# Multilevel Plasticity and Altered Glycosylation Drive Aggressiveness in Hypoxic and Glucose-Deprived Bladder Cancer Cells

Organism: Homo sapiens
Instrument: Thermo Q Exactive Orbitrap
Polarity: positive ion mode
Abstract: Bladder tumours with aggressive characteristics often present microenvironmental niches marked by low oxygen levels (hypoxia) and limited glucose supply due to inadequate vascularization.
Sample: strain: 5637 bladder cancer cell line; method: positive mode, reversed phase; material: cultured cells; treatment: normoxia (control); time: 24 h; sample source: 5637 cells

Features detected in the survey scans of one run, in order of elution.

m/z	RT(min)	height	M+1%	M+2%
196.0249	11.81	4.7e4	-	-
239.1488	11.84	2.8e5	-	-
193.1588	11.84	5.1e4	-	-
149.0744	11.84	5.0e4	-	-
165.0562	11.86	1.0e5	-	-
336.3105	11.86	7.4e4	-	-
91.0548	11.86	4.9e4	-	-
138.0909	11.86	4.8e4	-	-
150.0433	11.88	6.5e4	-	-
454.4407	11.88	5.9e4	-	-
206.0997	11.88	5.9e4	-	-
130.1642	11.88	5.8e4	-	-
622.5569	11.88	5.1e4	-	-
497.4731	11.88	4.7e4	-	-
693.5609	11.88	4.5e4	-	-
548.5179	11.88	4.4e4	-	-
121.0511	11.90	3.2e5	-	-
190.9572	11.90	8.7e4	-	-
532.4634	11.90	5.3e4	-	-
283.1749	11.90	4.8e4	-	-
121.9663	11.90	4.4e4	-	-
794.6026	11.93	1.9e5	53	-
114.1110	11.93	1.1e5	-	-
754.5335	11.93	5.7e4	-	-
514.4414	11.93	5.5e4	-	-
469.4598	11.93	5.4e4	-	-
116.1437	11.93	4.9e4	-	-
261.1307	11.93	4.5e4	-	-
128.1436	11.93	4.3e4	-	-
440.3517	11.95	7.5e4	-	-
424.3627	11.95	6.6e4	-	-
463.4128	11.95	5.5e4	-	-
460.2932	11.95	4.7e4	-	-
136.0394	11.97	2.6e5	-	-
530.4720	11.97	6.2e4	-	-
134.0603	11.97	5.3e4	-	-
199.1301	11.97	5.2e4	-	-
760.2178	11.97	4.5e4	-	-
256.2269	11.99	8.5e4	-	-
171.0991	11.99	5.9e4	-	-
436.3934	11.99	5.8e4	-	-
161.1324	11.99	5.1e4	-	-
509.4915	11.99	4.4e4	-	-
125.0599	12.02	6.1e4	-	-
166.0487	12.02	4.9e4	-	-
188.9577	12.04	8.9e4	-	-
177.1023	12.04	7.1e4	-	-
631.4891	12.04	4.8e4	-	-
130.1541	12.04	4.7e4	-	-
468.3890	12.06	7.0e4	-	-
185.1145	12.06	6.1e4	-	-
189.1102	12.06	5.4e4	-	-
628.1936	12.08	1.8e5	-	-
621.5427	12.08	5.8e4	-	-
130.1642	12.08	5.5e4	-	-
619.5300	12.08	5.2e4	-	-
193.1588	12.08	4.7e4	-	-
91.0548	12.08	4.0e4	-	-
909.2348	12.11	5.6e4	-	-
129.1104	12.13	6.4e4	-	-
622.5065	12.13	5.2e4	-	-
576.5699	12.15	7.5e4	-	-
184.0731	12.15	6.9e4	-	-
155.1066	12.15	5.9e4	-	-
121.9663	12.15	5.5e4	-	-
129.0911	12.15	5.5e4	-	-
196.0249	12.15	4.5e4	-	-
86.0607	12.15	4.4e4	-	-
593.5312	12.17	7.3e4	-	-
626.5189	12.19	5.9e4	-	-
157.0835	12.19	5.2e4	-	-
536.5462	12.19	4.1e4	-	-
568.4619	12.22	4.9e4	-	-
245.1359	12.24	8.2e4	-	-
317.1148	12.24	5.5e4	-	-
151.0965	12.26	2.5e5	-	-
273.1670	12.26	2.1e5	-	-
270.3154	12.26	8.2e4	-	-
240.1804	12.26	7.6e4	-	-
516.4264	12.26	6.0e4	-	-
115.0757	12.26	5.2e4	-	-
256.1753	12.28	6.8e4	-	-
702.5868	12.31	6.0e4	-	-
117.0914	12.31	5.0e4	-	-
105.0703	12.31	4.4e4	-	-
164.1071	12.33	6.2e4	-	-
196.1261	12.33	5.0e4	-	-
539.1627	12.35	1.0e5	-	-
811.6013	12.37	1.1e5	55	-
541.4982	12.37	6.9e4	-	-
168.1383	12.37	5.0e4	-	-
214.0157	12.37	4.9e4	-	-
718.5722	12.40	3.2e5	-	-
136.0302	12.40	2.6e5	-	-
596.5428	12.40	2.4e5	-	-
583.5299	12.40	8.0e4	-	-
431.3518	12.40	7.6e4	-	-
151.0368	12.40	7.3e4	-	-
562.5553	12.40	6.2e4	-	-
634.5566	12.40	6.2e4	-	-
644.5410	12.40	4.4e4	-	-
618.5266	12.42	1.6e5	-	-
692.5576	12.42	1.1e5	52	-
577.4988	12.42	8.3e4	58	-
793.5899	12.42	8.1e4	-	-
565.4988	12.42	7.9e4	-	-
561.5588	12.42	7.1e4	-	-
514.4825	12.42	6.9e4	-	-
584.5429	12.44	2.6e5	-	-
606.5271	12.44	2.2e5	-	-
595.5303	12.44	8.8e4	-	-
552.5698	12.44	8.7e4	-	-
522.5324	12.44	7.1e4	-	-
84.5077	12.44	7.0e4	-	-
139.9877	12.44	6.8e4	-	-
637.5355	12.44	6.4e4	-	-
484.3938	12.44	5.6e4	-	-
493.4597	12.44	5.3e4	-	-
664.4557	12.44	5.1e4	-	-
615.5148	12.44	4.7e4	-	-
127.0617	12.44	4.5e4	-	-
601.4980	12.44	4.4e4	-	-
646.5567	12.44	4.2e4	-	-
169.1224	12.44	4.0e4	-	-
719.5757	12.46	1.6e5	-	-
350.3415	12.46	1.4e5	-	-
558.5274	12.46	1.3e5	-	-
630.5265	12.46	1.1e5	-	-
546.5322	12.46	6.8e4	-	-
532.4638	12.46	5.6e4	-	-
622.5067	12.46	5.3e4	-	-
497.4729	12.46	5.0e4	-	-
570.5277	12.49	1.8e5	-	-
367.3357	12.49	1.6e5	-	-
428.2679	12.49	6.4e4	-	-
568.4604	12.49	6.4e4	-	-
507.5124	12.49	6.2e4	-	-
536.5465	12.49	5.8e4	-	-
111.1172	12.49	4.8e4	-	-
818.6034	12.49	4.7e4	-	-
510.4782	12.49	4.7e4	-	-
155.1067	12.49	4.6e4	-	-
910.2334	12.51	4.7e4	-	-
792.5870	12.53	1.6e5	-	-
149.1173	12.53	5.7e4	-	-
101.0795	12.55	4.6e4	-	-
144.1747	12.57	1.4e5	-	-
199.1694	12.57	4.4e4	-	-
803.5402	12.60	3.6e5	49	-
261.1484	12.60	3.3e5	-	-
464.3732	12.60	2.2e5	-	-
391.0812	12.60	1.5e5	-	-
436.3417	12.60	1.3e5	-	-
528.3539	12.60	1.2e5	-	-
438.3187	12.60	7.9e4	-	-
281.1652	12.60	6.6e4	-	-
150.0430	12.60	6.4e4	-	-
507.4757	12.60	5.6e4	-	-
174.1352	12.60	5.6e4	-	-
130.1641	12.60	5.5e4	-	-
193.1435	12.60	4.8e4	-	-
491.4441	12.60	4.1e4	-	-
397.2920	12.62	1.6e5	-	-
490.3887	12.62	1.4e5	-	-
134.0603	12.62	9.7e4	-	-
520.4386	12.62	8.6e4	-	-
836.6127	12.62	5.9e4	-	-
214.1261	12.62	5.4e4	-	-
497.4899	12.62	5.0e4	-	-
180.0639	12.64	9.6e4	-	-
440.4247	12.64	7.1e4	-	-
471.4753	12.64	5.9e4	-	-
481.4598	12.64	5.4e4	-	-
724.5260	12.66	6.9e4	-	-
454.4404	12.66	6.6e4	-	-
463.4127	12.66	6.2e4	-	-
128.0819	12.66	6.1e4	-	-
621.5428	12.66	5.5e4	-	-
465.4284	12.66	5.4e4	-	-
619.5290	12.66	5.1e4	-	-
178.0321	12.66	4.8e4	-	-
425.3044	12.69	1.2e5	-	-
283.1750	12.69	5.9e4	-	-
189.1102	12.69	5.3e4	-	-
500.4252	12.69	5.0e4	-	-
251.0467	12.69	4.6e4	-	-
388.3418	12.71	2.0e5	-	-
603.5150	12.71	6.4e4	-	-
538.4685	12.71	6.1e4	-	-
147.9838	12.71	5.0e4	-	-
810.5978	12.73	2.3e5	-	-
634.5571	12.73	6.7e4	-	-
136.0378	12.75	2.9e5	-	-
136.0337	12.75	1.4e5	-	-
493.4596	12.75	5.1e4	-	-
174.1894	12.77	5.6e4	-	-
199.1301	12.77	5.0e4	-	-
207.1591	12.77	4.5e4	-	-
834.5978	12.77	4.3e4	-	-
174.1354	12.80	5.0e4	-	-
136.0385	12.82	2.6e5	-	-
510.4883	12.82	1.0e5	-	-
532.4638	12.82	5.9e4	-	-
213.0230	12.82	5.2e4	-	-
589.4987	12.82	4.8e4	-	-
261.1306	12.82	4.5e4	-	-
171.0991	12.84	5.9e4	-	-
578.4982	12.84	5.3e4	-	-
139.0612	12.84	5.2e4	-	-
127.0616	12.84	5.0e4	-	-
486.5031	12.84	5.0e4	-	-
617.4734	12.84	4.9e4	-	-
130.1541	12.84	4.1e4	-	-
139.0808	12.86	1.5e5	-	-
139.0746	12.86	4.7e4	-	-
223.0963	12.86	4.0e4	-	-
196.1261	12.89	4.5e4	-	-
168.1383	12.91	6.0e4	-	-
312.3257	12.93	1.3e5	-	-
86.0970	12.93	7.2e4	-	-
909.2346	12.93	6.0e4	-	-
568.4619	12.93	5.5e4	-	-
157.1047	12.93	4.8e4	-	-
131.0687	12.93	4.1e4	-	-
436.3930	12.95	5.1e4	-	-
117.0914	12.95	4.3e4	-	-
149.1173	12.98	7.3e4	-	-
175.0813	12.98	5.8e4	-	-
161.1324	12.98	5.4e4	-	-
137.0595	12.98	5.2e4	-	-
536.5481	12.98	5.0e4	-	-
178.1589	13.00	6.1e4	-	-
534.4576	13.00	5.8e4	-	-
137.1069	13.00	5.8e4	-	-
125.0599	13.00	5.7e4	-	-
174.0665	13.00	5.7e4	-	-
214.1261	13.00	5.4e4	-	-
908.2338	13.02	7.6e4	-	-
560.5467	13.02	4.4e4	-	-
621.5420	13.04	5.5e4	-	-
552.5258	13.07	2.8e5	-	-
588.5250	13.07	1.9e5	-	-
860.6055	13.07	9.9e4	-	-
108.0448	13.07	9.2e4	-	-
285.1671	13.07	5.7e4	-	-
512.4758	13.07	5.5e4	-	-
767.5737	13.07	5.1e4	-	-
302.1442	13.07	5.0e4	-	-
199.1300	13.07	5.0e4	-	-
910.2334	13.07	4.9e4	-	-
198.1851	13.07	4.6e4	-	-
102.1008	13.07	3.9e4	-	-
150.0434	13.09	5.5e4	-	-
606.4752	13.09	5.5e4	-	-
622.5069	13.09	5.0e4	-	-
589.4983	13.09	4.8e4	-	-
628.5121	13.09	4.1e4	-	-
149.0741	13.09	4.1e4	-	-
177.0545	13.09	4.1e4	-	-
101.0795	13.11	5.2e4	-	-
463.4129	13.13	4.3e4	-	-
136.0306	13.15	2.3e5	-	-
147.9838	13.15	5.9e4	-	-
137.1325	13.15	5.0e4	-	-
86.0606	13.15	4.7e4	-	-
538.1630	13.15	4.4e4	-	-
436.3931	13.15	4.4e4	-	-
213.0231	13.15	4.3e4	-	-
270.3153	13.18	7.7e4	-	-
115.0757	13.20	5.6e4	-	-
128.1435	13.20	5.4e4	-	-
220.1822	13.20	4.7e4	-	-
440.4248	13.20	4.3e4	-	-
110.0604	13.22	7.3e4	-	-
640.5349	13.22	5.1e4	-	-
206.1175	13.22	4.5e4	-	-
566.4986	13.22	4.5e4	-	-
114.0958	13.22	3.9e4	-	-
344.2276	13.24	5.2e4	-	-
130.1541	13.24	4.3e4	-	-
482.4048	13.27	5.5e4	-	-
633.5426	13.27	5.2e4	-	-
684.2012	13.27	4.8e4	-	-
174.1354	13.29	5.1e4	-	-
622.5066	13.29	4.6e4	-	-
196.0249	13.29	4.5e4	-	-
129.0911	13.29	4.2e4	-	-
136.0087	13.31	1.0e5	-	-
256.2633	13.31	9.8e4	-	-
564.5697	13.31	8.2e4	-	-
750.5402	13.31	6.4e4	-	-
769.5909	13.31	5.6e4	-	-
644.5415	13.31	5.2e4	-	-
568.4617	13.31	5.0e4	-	-
588.5702	13.31	4.8e4	-	-
189.1102	13.33	5.9e4	-	-
605.5327	13.33	5.2e4	-	-
283.1749	13.33	4.8e4	-	-
229.1992	13.33	4.6e4	-	-
538.1445	13.36	2.0e5	-	-
576.5699	13.36	6.6e4	-	-
500.4250	13.36	5.4e4	-	-
150.0318	13.36	3.9e4	-	-
612.1809	13.38	2.7e5	44	-
185.1144	13.38	6.9e4	-	-
121.9663	13.38	5.2e4	-	-
130.1641	13.38	4.7e4	-	-
127.0616	13.38	3.9e4	-	-
832.2374	13.40	1.2e5	-	-
581.5309	13.40	9.3e4	-	-
220.1822	13.40	5.7e4	-	-
561.5590	13.40	5.6e4	-	-
560.5472	13.40	5.2e4	-	-
86.0607	13.40	5.1e4	-	-
139.0747	13.40	5.0e4	-	-
617.4726	13.40	5.0e4	-	-
223.0964	13.40	4.9e4	-	-
199.1300	13.40	4.6e4	-	-
744.5881	13.42	1.3e5	-	-
818.6032	13.42	6.5e4	-	-
589.4987	13.42	6.4e4	-	-
138.0910	13.42	4.8e4	-	-
190.1223	13.42	4.4e4	-	-
481.4597	13.42	4.3e4	-	-
518.4935	13.44	6.5e4	-	-
593.5311	13.44	6.1e4	-	-
548.5477	13.44	5.6e4	-	-
251.1852	13.47	2.0e5	-	-
174.0912	13.47	7.1e4	-	-
493.4598	13.47	4.8e4	-	-
471.4753	13.47	4.7e4	-	-
524.5183	13.47	4.3e4	-	-
574.5548	13.47	4.2e4	-	-
193.1587	13.49	5.1e4	-	-
150.0433	13.49	5.1e4	-	-
447.3469	13.49	4.5e4	-	-
614.1786	13.49	4.3e4	-	-
136.0380	13.51	2.7e5	-	-
101.0795	13.53	5.3e4	-	-
910.2341	13.53	4.6e4	-	-
689.4966	13.56	1.3e5	42	-
285.1670	13.56	5.2e4	-	-
111.1172	13.56	4.8e4	-	-
150.0433	13.56	4.8e4	-	-
89.0603	13.58	6.6e4	-	-
117.0913	13.58	5.7e4	-	-
174.1355	13.58	5.4e4	-	-
245.1357	13.58	5.2e4	-	-
178.0321	13.58	4.8e4	-	-
178.1589	13.58	4.7e4	-	-
130.1641	13.58	4.4e4	-	-
281.1652	13.58	4.4e4	-	-
114.0957	13.58	3.9e4	-	-
136.0043	13.60	2.3e5	-	-
136.0397	13.60	2.0e5	-	-
344.2275	13.60	5.0e4	-	-
223.0964	13.60	4.8e4	-	-
99.0809	13.60	4.7e4	-	-
196.1261	13.65	4.5e4	-	-
637.5353	13.67	6.3e4	-	-
130.1196	13.67	5.8e4	-	-
114.0591	13.67	4.8e4	-	-
750.5399	13.69	6.9e4	-	-
149.0742	13.69	5.1e4	-	-
213.0231	13.69	4.9e4	-	-
130.1640	13.69	4.7e4	-	-
463.4127	13.69	4.6e4	-	-
121.9663	13.69	4.6e4	-	-
261.1305	13.69	4.6e4	-	-
617.5323	13.69	4.2e4	-	-
150.0431	13.71	5.4e4	-	-
617.4735	13.71	4.9e4	-	-
134.0603	13.71	4.4e4	-	-
440.4246	13.71	4.3e4	-	-
105.0703	13.71	3.7e4	-	-
127.0616	13.74	4.9e4	-	-
166.0486	13.74	4.8e4	-	-
136.0282	13.76	3.2e5	-	-
120.1022	13.76	2.4e5	-	-
193.1432	13.76	4.8e4	-	-
550.5550	13.78	9.0e4	-	-
136.0094	13.78	9.0e4	-	-
136.0042	13.80	1.4e5	-	-
150.0309	13.80	4.4e4	-	-
302.1442	13.83	5.9e4	-	-
161.1323	13.83	5.2e4	-	-
910.2333	13.83	5.1e4	-	-
143.1065	13.85	6.8e4	-	-
128.0818	13.85	5.2e4	-	-
317.1146	13.85	5.2e4	-	-
593.4400	13.85	5.0e4	-	-
137.0596	13.85	4.8e4	-	-
413.2658	13.85	4.5e4	-	-
218.1903	13.85	3.6e4	-	-
571.4298	13.87	7.1e4	-	-
251.0467	13.87	5.6e4	-	-
150.0432	13.87	4.7e4	-	-
130.1640	13.87	4.4e4	-	-
747.5705	13.87	4.2e4	-	-
745.5916	13.89	7.3e4	-	-
